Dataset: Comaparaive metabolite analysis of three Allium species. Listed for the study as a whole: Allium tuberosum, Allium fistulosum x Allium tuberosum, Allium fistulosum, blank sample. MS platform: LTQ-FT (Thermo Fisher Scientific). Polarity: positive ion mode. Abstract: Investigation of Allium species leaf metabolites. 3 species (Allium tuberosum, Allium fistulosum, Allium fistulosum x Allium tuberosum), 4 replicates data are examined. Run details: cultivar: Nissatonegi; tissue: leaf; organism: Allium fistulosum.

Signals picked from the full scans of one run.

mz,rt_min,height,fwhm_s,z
541.284,51.78,1.6e4,31,-
1139.697,51.78,1.5e4,37,-
810.373,51.78,1.4e4,60,-
469.348,51.78,1.0e4,52,-
611.279,51.81,1.6e4,60,-
812.425,51.81,1.5e4,27,-
568.183,51.81,1.4e4,54,-
889.238,51.84,4.7e4,209,-
810.438,51.84,2.7e4,29,-
553.598,51.84,1.8e4,25,-
540.147,51.84,1.2e4,33,-
520.140,51.88,3.0e4,90,-
575.108,51.88,2.9e4,58,-
924.252,51.88,2.2e4,52,-
1072.315,51.88,1.8e4,54,-
538.142,51.88,1.3e4,56,-
309.998,51.91,5.0e4,110,-
611.158,51.91,2.2e4,29,-
594.158,51.91,2.2e4,18,-
873.183,51.91,1.6e4,48,-
539.612,51.91,1.5e4,14,-
519.132,51.91,1.5e4,10,-
810.455,51.91,1.1e4,45,-
610.307,51.94,1.9e4,153,-
938.266,51.94,1.9e4,46,-
810.875,51.94,1.8e4,58,-
703.199,51.94,1.6e4,27,-
793.248,51.94,1.6e4,12,-
1140.700,51.94,1.4e4,41,-
892.236,51.97,2.1e4,101,-
237.188,51.97,1.6e4,16,-
359.741,51.97,1.2e4,14,-
818.920,51.97,1.2e4,21,-
1142.672,51.97,1.2e4,18,-
1176.204,52.01,2.1e4,29,2
816.218,52.01,1.8e4,62,1
1274.750,52.01,1.5e4,21,-
889.216,52.01,1.3e4,47,-
732.550,52.04,3.9e4,25,-
557.174,52.04,1.9e4,31,-
570.460,52.04,1.8e4,14,-
642.201,52.04,1.5e4,56,-
1272.789,52.04,1.2e4,29,-
520.146,52.04,1.1e4,23,-
381.037,52.07,4.9e4,48,-
371.102,52.07,3.2e4,17,-
556.166,52.10,1.4e4,39,-
394.349,52.10,1.3e4,19,-
733.553,52.13,1.5e4,17,-
667.166,52.13,1.5e4,73,-
1340.849,52.17,3.0e4,23,1
1254.547,52.17,2.0e4,37,-
763.608,52.17,1.4e4,16,-
924.301,52.17,1.3e4,60,-
376.028,52.17,1.2e4,27,-
799.162,52.17,1.1e4,23,-
382.030,52.20,3.3e4,65,-
1003.252,52.20,3.2e4,33,1
642.225,52.20,1.2e4,21,-
898.636,52.23,3.8e4,68,-
537.160,52.23,2.1e4,69,-
526.433,52.23,1.5e4,19,-
612.211,52.23,1.4e4,54,-
519.132,52.23,1.4e4,76,-
371.102,52.26,2.9e4,12,-
871.186,52.26,2.4e4,72,-
401.285,52.26,2.4e4,16,-
569.192,52.26,1.9e4,42,-
617.423,52.26,1.7e4,23,-
707.172,52.26,1.3e4,23,-
797.147,52.26,1.0e4,18,-
1124.725,52.30,3.6e4,55,1
311.995,52.30,2.6e4,54,-
930.232,52.30,2.5e4,50,1
609.241,52.33,1.8e4,52,-
1088.333,52.33,1.8e4,21,-
925.253,52.33,1.8e4,10,-
1022.225,52.33,1.7e4,37,-
610.214,52.33,1.3e4,16,-
945.180,52.33,1.3e4,54,-
945.206,52.36,7.1e4,70,1
797.166,52.36,3.3e4,33,-
1020.226,52.36,2.9e4,46,-
1041.493,52.36,2.3e4,66,-
1005.252,52.36,2.2e4,23,-
928.272,52.36,2.1e4,47,-
1095.243,52.36,1.6e4,19,-
1075.316,52.36,1.4e4,21,-
716.217,52.36,1.2e4,23,-
629.184,52.36,1.2e4,39,-
924.216,52.36,1.1e4,12,-
940.290,52.39,5.8e4,187,-
929.232,52.39,4.0e4,54,-
628.208,52.39,2.6e4,23,-
702.231,52.39,2.0e4,29,-
792.446,52.39,1.6e4,19,-
595.157,52.39,1.6e4,31,-
872.187,52.39,1.5e4,41,-
824.558,52.39,1.5e4,10,-
593.150,52.39,1.2e4,27,-
1021.224,52.43,3.1e4,29,-
942.289,52.43,2.1e4,44,-
967.301,52.43,2.1e4,86,1
359.750,52.43,1.5e4,27,-
812.425,52.43,1.5e4,15,-
1019.225,52.46,3.5e4,39,-
792.249,52.46,2.5e4,118,-
378.024,52.46,1.3e4,50,-
718.212,52.46,1.3e4,85,-
723.382,52.46,1.2e4,10,-
723.147,52.49,2.9e4,70,-
897.607,52.49,1.6e4,50,-
469.355,52.52,7.2e4,361,-
308.001,52.52,4.7e4,43,-
700.539,52.52,2.6e4,21,1
538.142,52.52,1.1e4,74,-
235.178,52.55,7.3e4,59,-
701.400,52.58,1.5e4,19,-
539.139,52.58,1.1e4,13,-
811.442,52.58,1.0e4,23,-
378.040,52.62,4.6e4,36,-
555.168,52.62,1.9e4,48,-
716.218,52.62,1.7e4,9,-
1271.689,52.65,2.3e4,43,1
280.249,52.65,2.0e4,64,-
553.361,52.65,1.5e4,33,-
776.254,52.65,1.3e4,19,-
642.224,52.65,1.1e4,24,-
1141.667,52.68,4.7e4,197,-
1038.492,52.68,3.4e4,98,-
1317.648,52.68,1.4e4,27,-
619.439,52.68,1.3e4,8,-
966.256,52.68,1.2e4,30,-
957.641,52.71,8.3e4,39,-
1279.724,52.71,3.1e4,35,1
971.655,52.71,2.4e4,42,-
999.564,52.71,1.9e4,15,-
1140.626,52.71,1.8e4,47,-
744.195,52.71,1.1e4,9,-
778.559,52.74,4.1e4,27,-
1314.647,52.74,2.1e4,30,1
1133.751,52.74,1.6e4,32,-
617.423,52.77,6.4e4,15,-
1023.680,52.77,1.3e4,19,-
667.165,52.77,1.1e4,25,-
957.613,52.77,1.0e4,31,-
958.584,52.80,6.6e4,24,2
489.281,52.80,6.1e4,27,2
615.489,52.80,2.7e4,24,1
721.511,52.80,2.2e4,57,-
1271.785,52.80,1.3e4,46,1
777.538,52.80,1.2e4,18,-
970.652,52.83,5.4e4,32,-
939.610,52.83,5.3e4,24,1
1280.225,52.83,4.2e4,34,1
1009.665,52.83,3.0e4,35,-
1139.623,52.83,2.7e4,43,-
1026.680,52.83,1.7e4,26,-
1119.736,52.83,1.5e4,101,-
642.196,52.83,1.4e4,24,-
812.996,52.83,1.0e4,21,-
1132.746,52.86,3.0e4,18,-
977.568,52.86,1.6e4,18,-
1101.666,52.86,1.1e4,31,-
694.499,52.89,2.1e4,34,-
958.644,52.92,2.7e4,40,-
956.609,52.92,2.0e4,32,-
1428.390,52.92,1.8e4,20,2
704.199,52.92,1.7e4,91,-
1142.667,52.92,1.6e4,29,-
611.159,52.92,1.5e4,54,-
818.987,52.92,1.4e4,33,-
959.059,52.92,1.0e4,18,-
939.585,52.92,1.0e4,16,-
925.253,52.92,1.0e4,29,-
1139.697,52.95,1.8e4,78,-
1274.747,52.98,1.8e4,50,-
584.429,52.98,1.5e4,33,-
866.465,52.98,1.1e4,12,-
816.989,53.01,2.3e4,47,1
695.503,53.01,1.2e4,8,-
961.592,53.04,5.0e4,42,1
371.102,53.04,3.6e4,78,-
1023.564,53.04,2.4e4,39,-
1215.532,53.04,1.2e4,18,-
897.608,53.04,1.1e4,20,-
1215.576,53.06,7.9e4,18,1
607.282,53.06,6.7e4,18,1
1269.751,53.06,2.7e4,14,1
822.542,53.06,1.6e4,6,-
663.457,53.06,1.3e4,30,-
790.234,53.06,1.3e4,69,-
817.215,53.06,1.1e4,17,-
966.304,53.09,2.6e4,76,-
1041.322,53.09,1.3e4,48,-
632.190,53.09,1.2e4,16,-
790.252,53.12,6.8e4,231,-
381.037,53.12,3.8e4,48,-
629.277,53.12,1.7e4,13,-
607.316,53.12,1.4e4,11,-
